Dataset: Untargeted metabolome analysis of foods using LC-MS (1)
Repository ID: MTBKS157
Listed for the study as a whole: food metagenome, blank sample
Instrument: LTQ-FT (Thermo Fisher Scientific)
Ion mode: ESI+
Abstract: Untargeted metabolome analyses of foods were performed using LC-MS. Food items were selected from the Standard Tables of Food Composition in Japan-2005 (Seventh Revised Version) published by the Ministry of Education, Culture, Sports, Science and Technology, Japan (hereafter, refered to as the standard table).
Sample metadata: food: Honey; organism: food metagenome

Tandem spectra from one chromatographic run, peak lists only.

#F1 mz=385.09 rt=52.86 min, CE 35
-----
124.9863|2
169.2018|2
211.0608|2
217.0181|2
223.1912|2
229.9709|2
241.2898|2
251.2566|3
253.8708|3
258.9800|9
265.0968|5
273.3109|4
277.0505|46
294.9950|60
300.9995|3
309.1953|2
311.0580|4
319.0544|4
321.2117|2
325.0679|46
337.1962|3
340.3874|4
349.1053|31
350.0621|2
357.3766|2
366.9580|100
368.0291|5
375.7941|6
-----

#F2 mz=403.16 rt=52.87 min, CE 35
-----
240.1987|4
247.1841|10
268.1011|11
288.2272|18
289.3482|5
303.2990|10
317.3476|14
337.0869|3
339.1322|6
357.3094|16
358.0785|10
371.3260|7
375.3195|9
385.3661|100
385.9826|3
-----

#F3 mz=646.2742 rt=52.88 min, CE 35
-----
452.3524|100
466.4682|11
470.3472|35
484.2656|94
510.1703|2
627.8973|1
628.5865|2
-----

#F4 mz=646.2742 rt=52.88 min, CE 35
-----
390.1255|1
452.3171|60
453.4197|100
466.2855|5
467.3859|14
468.4484|2
470.1956|20
471.2863|37
479.4659|1
484.2812|56
485.3873|95
508.5336|1
510.3315|1
511.3076|1
543.1223|2
576.4222|1
584.6614|2
593.0762|1
593.8265|3
610.4922|1
628.7841|3
629.4713|4
-----

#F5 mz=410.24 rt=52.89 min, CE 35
-----
188.2186|2
212.9887|3
228.1937|4
252.2284|4
257.2269|2
258.2560|3
269.1990|2
274.2015|2
315.3573|2
319.1591|3
320.1555|2
322.2292|2
337.2423|2
338.3665|2
348.2531|4
350.1686|3
351.2972|5
353.4173|2
355.3194|3
364.1993|37
365.0523|3
366.1956|5
374.1443|9
374.9903|14
381.2902|3
392.2178|100
393.1643|22
393.7729|5
-----

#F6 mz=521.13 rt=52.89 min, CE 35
-----
319.2037|9
322.2947|7
329.3224|11
378.4058|6
395.2073|29
401.3132|14
421.0287|19
430.9539|7
442.4148|13
444.4622|13
445.1675|12
452.4257|13
458.0505|36
461.3405|9
466.9277|16
473.3279|7
475.0036|12
476.2547|9
477.1867|30
484.1059|18
485.0175|24
491.2876|14
492.3466|8
496.6697|13
502.8105|100
503.4482|56
504.2822|37
507.0420|10
-----

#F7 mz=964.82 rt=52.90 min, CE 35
-----
359.3372|32
737.5275|100
928.3348|32
933.9756|83
936.3142|50
946.3412|61
-----

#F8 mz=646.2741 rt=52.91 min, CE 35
-----
233.8878|1
291.2356|3
313.0336|2
350.3025|1
428.2956|1
452.3613|71
453.2941|89
466.1642|9
467.3289|11
469.7139|5
470.4161|20
471.3572|32
474.1183|2
484.2999|49
485.4163|100
497.2855|1
511.0604|5
526.9143|2
575.6332|1
583.9709|2
587.0755|2
596.0131|1
608.4770|2
610.2493|3
611.1575|1
628.6296|7
629.5832|5
638.2158|6
-----

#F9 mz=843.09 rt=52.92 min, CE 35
-----
279.2267|11
482.4698|12
540.3166|6
548.9908|26
635.6111|9
658.4905|51
660.6507|33
674.6223|20
680.4496|45
752.4607|26
782.5266|8
798.2864|8
806.4717|63
825.0112|100
825.6965|29
-----

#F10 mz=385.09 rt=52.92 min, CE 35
-----
123.0834|6
134.1745|3
205.2534|7
218.1723|2
229.2172|4
230.1873|6
231.0526|6
242.1046|2
258.9009|10
264.8688|20
271.8235|1
277.0918|31
283.2293|2
294.9527|61
299.1166|4
303.7169|4
307.0227|9
322.2534|7
324.9898|48
339.3246|3
341.3742|3
348.7624|11
350.2760|4
353.3617|2
354.1568|3
366.9870|100
367.6816|5
-----

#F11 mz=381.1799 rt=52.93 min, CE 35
-----
147.0668|7
174.0385|1
200.0016|1
217.2024|8
218.2284|14
219.1582|4
235.1538|100
236.0757|89
237.2068|1
238.0507|1
261.1889|22
262.2045|24
269.7463|2
301.0364|1
306.0441|3
311.2426|1
319.7119|2
324.2522|2
329.3915|3
336.1302|2
338.0334|2
340.8772|3
346.1780|1
349.0394|1
352.0478|2
363.2696|5
364.2398|30
365.1800|2
-----

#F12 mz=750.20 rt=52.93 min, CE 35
-----
373.2880|43
494.3630|36
549.4144|48
570.2280|9
588.4758|8
589.1009|9
591.3786|29
630.5379|16
640.6688|41
659.3889|50
688.9135|35
692.1965|38
712.2657|9
713.8513|46
714.6899|100
731.2895|13
732.4990|18
-----

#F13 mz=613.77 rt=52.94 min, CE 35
-----
218.2791|23
358.2357|51
381.0846|20
383.2397|16
411.0833|21
417.2363|23
434.4637|70
437.2895|44
438.2473|27
446.7609|15
450.3343|82
451.2168|100
452.1746|48
478.1542|21
493.3113|61
497.2991|40
523.3062|15
529.8269|28
537.1970|24
554.5374|16
567.0883|24
569.4400|17
577.3746|15
585.4686|47
589.1365|100
595.3521|77
596.2326|88
604.4246|38
-----

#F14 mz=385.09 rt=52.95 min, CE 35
-----
190.0623|4
193.0723|4
197.1463|3
202.1154|3
223.1186|4
229.9364|8
237.0180|2
242.9738|2
259.1313|11
264.9548|8
277.0375|46
294.9659|100
297.3717|3
301.0306|4
306.9464|7
312.9142|3
318.8837|3
325.1086|69
327.2309|3
336.9769|5
339.2104|6
347.6846|4
349.0987|43
357.2169|4
366.2520|15
367.0717|100
368.2093|6
376.3937|4
-----

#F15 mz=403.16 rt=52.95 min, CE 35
-----
169.1228|7
229.1075|10
239.2401|10
252.1524|6
255.2467|5
257.3023|31
272.2358|7
272.9518|5
279.2132|5
286.2367|8
288.3505|6
293.0334|5
305.0664|7
307.1791|7
313.2238|22
326.1683|5
328.8767|21
343.0365|11
347.4202|5
359.3490|10
360.1436|12
367.1793|8
367.8853|6
371.2123|5
375.1290|12
384.2974|45
385.3229|100
386.4692|18
-----

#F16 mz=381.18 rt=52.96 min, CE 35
-----
147.1257|8
148.0616|3
175.0642|2
218.2132|11
219.1430|3
234.1632|5
235.1565|100
236.1443|90
253.1481|4
261.2091|24
262.2132|22
266.0253|4
283.2987|2
290.2508|2
291.6930|5
292.3464|4
306.2170|3
308.1218|3
320.1407|2
327.9461|2
329.2685|2
333.1614|3
334.2853|5
346.3880|3
347.4005|2
349.3344|2
364.2256|38
365.2482|13
-----

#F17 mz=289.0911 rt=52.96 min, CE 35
-----
98.8833|3
112.8796|6
122.9009|4
126.9763|30
145.1189|8
152.8569|35
169.0802|8
171.1467|5
175.0893|9
189.0984|5
189.9557|4
195.0588|3
199.1204|3
199.9976|12
201.2561|2
205.2159|6
208.1350|6
211.1583|6
223.1200|7
228.0956|3
229.0555|6
243.0519|12
253.0588|7
257.0738|4
261.2916|5
269.0436|6
271.0816|100
279.9699|15
-----

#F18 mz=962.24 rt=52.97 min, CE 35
-----
606.4978|100
-----

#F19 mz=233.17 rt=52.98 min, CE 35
-----
125.0126|1
160.8288|1
191.9269|3
196.8037|1
205.0313|9
214.9688|100
216.1702|3
224.2240|1
-----

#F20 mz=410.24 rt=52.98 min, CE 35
-----
141.0015|2
181.0246|3
198.1478|5
221.1784|2
227.9612|3
256.1651|6
258.2690|2
295.2918|5
306.2961|3
307.0853|3
314.2610|2
319.9447|4
321.3499|2
329.2797|9
330.3649|3
350.1049|8
364.3011|64
365.3368|8
366.3414|2
369.0273|2
374.4155|7
375.1974|6
380.2216|3
381.2487|2
382.3474|17
386.1344|2
392.2370|100
393.3079|24
-----

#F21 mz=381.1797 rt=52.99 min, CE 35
-----
147.0082|8
148.0085|2
217.1578|10
218.1648|16
219.0675|2
226.0891|2
235.0864|100
236.1894|86
261.1380|27
262.1582|25
304.1573|1
305.1123|1
311.2735|1
320.2863|1
322.2575|3
324.3228|3
330.2069|1
336.0800|2
339.2368|2
340.2401|1
341.1403|2
346.9983|1
349.2317|2
364.3009|36
365.0860|3
373.1225|2
-----

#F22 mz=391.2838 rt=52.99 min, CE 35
-----
125.1551|12
134.0659|39
148.9385|100
149.9169|44
177.0560|60
253.9196|23
264.1568|30
274.0149|28
279.1554|8
280.1497|47
289.2429|62
297.2822|54
301.7077|78
304.2873|20
325.0436|74
332.2513|17
343.0057|21
347.1675|89
364.1725|15
374.1926|62
375.2332|33
-----

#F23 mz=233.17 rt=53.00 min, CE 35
-----
143.0733|1
154.8996|3
163.1542|1
169.0519|1
170.0884|2
175.2273|2
187.1438|2
190.9806|3
191.8607|2
196.9276|9
209.7766|2
215.0514|100
-----

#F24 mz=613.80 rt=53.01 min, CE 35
-----
233.8648|17
269.0348|26
370.4057|8
421.3588|8
433.4100|7
434.3353|24
436.2564|17
449.1566|28
451.1761|19
464.3293|11
466.3922|20
467.4039|23
468.2821|26
484.2182|50
493.2820|10
514.9193|19
523.2193|9
528.1591|22
539.2314|7
543.6331|12
550.0814|15
553.3046|16
555.3097|18
569.1766|20
577.3078|14
578.3083|27
595.2005|53
596.3605|100
-----

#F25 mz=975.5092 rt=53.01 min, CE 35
-----
563.1629|15
688.6312|21
765.4410|30
877.8317|73
913.3610|100
957.7265|30
-----

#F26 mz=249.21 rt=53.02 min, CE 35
-----
100.9498|7
116.9314|18
132.9756|2
134.9591|4
149.1882|2
150.9493|2
158.8763|2
166.9281|5
171.0948|2
172.9264|100
175.0074|4
177.0382|2
185.2198|3
186.8933|1
187.7768|1
188.9819|4
191.0459|5
199.9374|3
203.1261|3
206.0831|12
207.1237|21
213.0525|3
219.0052|2
221.0300|6
227.9994|3
231.1080|62
232.0795|2
234.8534|3
-----

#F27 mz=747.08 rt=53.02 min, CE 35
-----
335.1574|37
426.1069|55
471.3054|13
489.4991|72
502.5256|41
546.2343|18
583.6563|27
648.5126|40
657.4676|48
684.7726|30
710.5628|16
711.5100|32
717.5128|56
728.5681|100
-----

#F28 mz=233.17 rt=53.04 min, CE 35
-----
145.0990|2
178.9893|1
188.0185|2
192.0104|2
197.0534|5
210.0830|2
212.8796|1
214.9935|100
-----

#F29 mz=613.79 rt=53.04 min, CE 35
-----
234.0658|13
248.8610|14
269.1074|15
275.1050|18
321.1810|21
353.1594|14
390.4290|13
404.9526|13
432.1151|17
438.4720|18
441.3345|24
450.3158|45
451.1935|27
452.4122|37
459.2259|15
469.4172|17
486.2644|15
516.2010|19
523.3690|14
539.6058|16
554.2471|13
560.2813|29
569.2680|45
578.4705|13
585.4835|22
594.9397|71
595.7791|100
596.7381|32
-----

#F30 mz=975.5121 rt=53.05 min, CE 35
-----
401.2932|21
634.5670|20
643.4340|11
729.3498|35
787.3630|42
867.1837|29
880.1300|56
886.3135|9
907.0064|38
913.7674|19
931.5684|35
937.2350|34
953.9626|100
957.1389|33
-----

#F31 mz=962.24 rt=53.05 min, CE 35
-----
282.0467|46
678.8088|100
743.6826|80
889.0900|32
926.4554|49
-----

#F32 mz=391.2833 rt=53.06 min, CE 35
-----
148.9620|50
150.0495|8
167.1732|4
167.8442|9
196.9946|3
233.0905|8
235.2842|9
240.1211|6
259.1906|7
260.9003|15
262.1309|4
268.2668|8
273.2236|7
274.8329|5
278.8864|6
280.0899|3
301.7234|25
309.0501|5
325.0509|3
332.2809|14
333.0800|18
341.1711|6
343.1300|15
348.0836|19
350.9034|10
356.7693|41
374.3690|100
375.4344|5
-----

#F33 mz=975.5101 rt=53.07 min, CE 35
-----
388.1470|19
470.3291|35
531.6637|11
556.4985|41
661.7639|31
708.4225|35
813.3344|19
814.2921|14
829.1366|10
847.7230|28
854.9559|100
913.8061|62
919.2852|30
939.1801|66
950.4328|11
957.6485|18
958.3690|23
-----

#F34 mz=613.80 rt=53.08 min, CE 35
-----
222.1502|17
248.2781|16
302.3024|13
331.0197|23
335.3099|14
378.2303|38
386.8712|16
395.4532|22
411.2817|15
438.3448|29
440.5055|22
448.8102|19
450.1343|34
451.4944|51
452.4686|88
468.3459|92
482.4479|28
523.1023|47
528.4760|17
544.8011|27
549.0528|13
553.3698|24
576.8004|22
578.3459|31
579.4624|21
595.3321|100
596.3066|65
597.4243|21
-----

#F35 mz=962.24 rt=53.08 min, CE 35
-----
371.1695|12
560.6973|15
623.2155|28
751.3371|19
914.4145|100
944.2605|32
-----

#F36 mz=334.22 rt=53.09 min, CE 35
-----
153.0455|25
155.9745|5
158.8145|2
166.9138|3
177.1171|3
184.9621|7
191.8699|3
216.9094|5
227.0256|7
235.1390|4
243.9290|30
245.1011|7
252.1628|5
257.1866|3
259.1628|3
263.1174|3
285.1704|26
287.9374|37
289.2586|4
291.0317|3
292.3012|7
299.2233|9
303.0741|8
304.1594|14
306.2386|3
316.1817|100
317.0682|45
325.2301|11
-----

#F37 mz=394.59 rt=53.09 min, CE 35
-----
201.8493|9
203.1414|16
221.1895|13
248.2774|12
265.2184|3
291.3149|8
307.1113|6
330.7543|12
337.0318|22
338.9983|8
345.0434|9
346.2789|6
348.1365|4
350.2975|32
364.0330|26
365.1074|27
373.9967|8
376.1301|52
377.3179|100
384.1848|15
385.7752|47
-----

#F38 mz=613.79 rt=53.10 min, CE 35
-----
219.1185|13
352.4161|9
373.1397|8
401.9507|11
416.9350|12
434.2389|15
436.4421|28
438.3150|47
450.2717|61
451.6775|13
452.4456|9
466.3599|18
467.0874|17
468.4230|34
487.3918|14
493.2951|11
505.4185|11
508.5248|9
523.2962|47
553.1275|9
554.1407|26
566.1313|10
567.4865|13
577.0463|17
588.2138|17
595.1330|80
596.2779|100
605.2154|12
-----

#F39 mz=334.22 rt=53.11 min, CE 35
-----
131.1731|6
152.8185|14
154.9697|10
205.1573|3
221.1155|18
227.0956|3
243.9852|19
250.0384|12
251.7737|4
253.2247|17
257.0688|7
260.2029|7
262.8246|7
285.0024|30
288.1259|12
289.8936|16
303.0418|17
310.7972|17
312.9705|8
316.2650|100
317.0835|38
325.3965|17
-----

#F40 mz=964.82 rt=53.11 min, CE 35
-----
430.0838|36
556.6806|24
675.0197|26
746.5772|19
802.3570|71
884.5278|24
902.5228|51
914.3495|55
917.3576|85
935.2737|100
946.8231|97
-----

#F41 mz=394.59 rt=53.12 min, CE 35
-----
166.9281|6
179.0290|4
190.0814|4
222.1809|3
223.1676|8
234.8543|10
254.1604|4
261.1539|7
277.0350|17
281.8767|8
304.0025|10
305.3060|13
307.3681|27
312.8258|10
333.2904|16
335.7728|9
353.1515|9
358.8524|45
365.2786|8
366.1050|11
367.1780|6
376.3614|100
377.2497|80
-----

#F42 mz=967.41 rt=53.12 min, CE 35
-----
920.6516|100
945.3354|55
-----

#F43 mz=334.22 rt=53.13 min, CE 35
-----
153.0466|40
186.0472|27
201.1749|65
203.1195|41
213.2473|9
215.2520|18
229.0537|9
231.1328|22
233.0098|24
247.9787|17
249.0534|23
263.1891|52
269.2911|15
273.2036|18
274.9092|26
278.3383|12
280.1384|20
288.0356|74
289.2974|9
291.1760|82
292.1338|16
298.1393|21
298.8244|47
306.2592|13
312.2839|7
316.3924|88
317.0125|100
-----

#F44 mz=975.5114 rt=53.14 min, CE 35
-----
318.2212|20
435.1413|38
440.4301|18
946.3145|100
-----

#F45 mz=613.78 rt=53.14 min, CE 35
-----
204.2538|10
300.1442|15
313.3275|62
355.0025|16
382.8890|12
392.2097|9
406.0103|8
436.4329|89
438.4985|49
449.3844|13
450.2867|52
451.0397|25
465.0145|19
471.5439|10
488.4708|12
493.1269|15
515.6705|16
523.2902|93
527.2000|22
544.4070|15
569.1404|17
578.7053|52
584.3918|19
585.1148|23
595.2773|100
595.9443|16
596.5528|14
604.4662|10
-----

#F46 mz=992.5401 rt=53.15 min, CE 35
-----
974.2382|50
978.2109|100
-----

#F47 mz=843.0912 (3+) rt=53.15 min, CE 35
-----
495.4576|3
648.4775|3
1731.4436|4
1805.8016|8
1834.0724|37
1860.1184|15
1863.2018|5
1872.8512|3
1887.5916|5
1905.3270|86
1932.0643|7
1932.9657|23
1935.8033|100
1938.6926|7
1943.0970|10
1946.4441|5
1950.2473|13
1956.6298|14
1963.0129|31
1964.3893|4
1969.6993|27
1970.4242|5
1972.5901|4
1974.5165|7
1980.7692|9
1983.3075|5
1984.7372|10
1995.8762|20
-----

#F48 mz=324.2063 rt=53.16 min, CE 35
-----
184.1539|2
211.9381|3
268.1798|100
305.9108|3
-----

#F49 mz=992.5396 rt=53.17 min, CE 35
-----
373.3701|12
720.2922|28
767.4838|52
775.9497|72
786.0822|36
854.3199|23
948.3287|41
956.1958|17
956.8606|42
974.0236|60
974.8236|95
975.4944|24
979.5222|100
-----

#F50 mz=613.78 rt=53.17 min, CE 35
-----
289.0627|48
292.0581|18
316.0013|23
414.1081|13
418.1287|7
424.0712|16
432.3142|9
435.4459|17
450.3624|57
451.3322|9
452.5073|54
468.4845|21
488.9338|24
491.0336|11
493.2058|12
496.0037|27
497.4766|74
508.9028|10
514.1316|14
524.2505|8
536.2842|14
554.4564|30
569.1935|8
586.8490|14
595.2565|28
596.4120|100
597.9748|78
604.6697|53
-----

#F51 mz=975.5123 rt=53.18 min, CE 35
-----
331.7582|52
607.2870|100
636.9327|67
657.4080|45
682.3415|68
806.3427|71
815.5760|73
-----
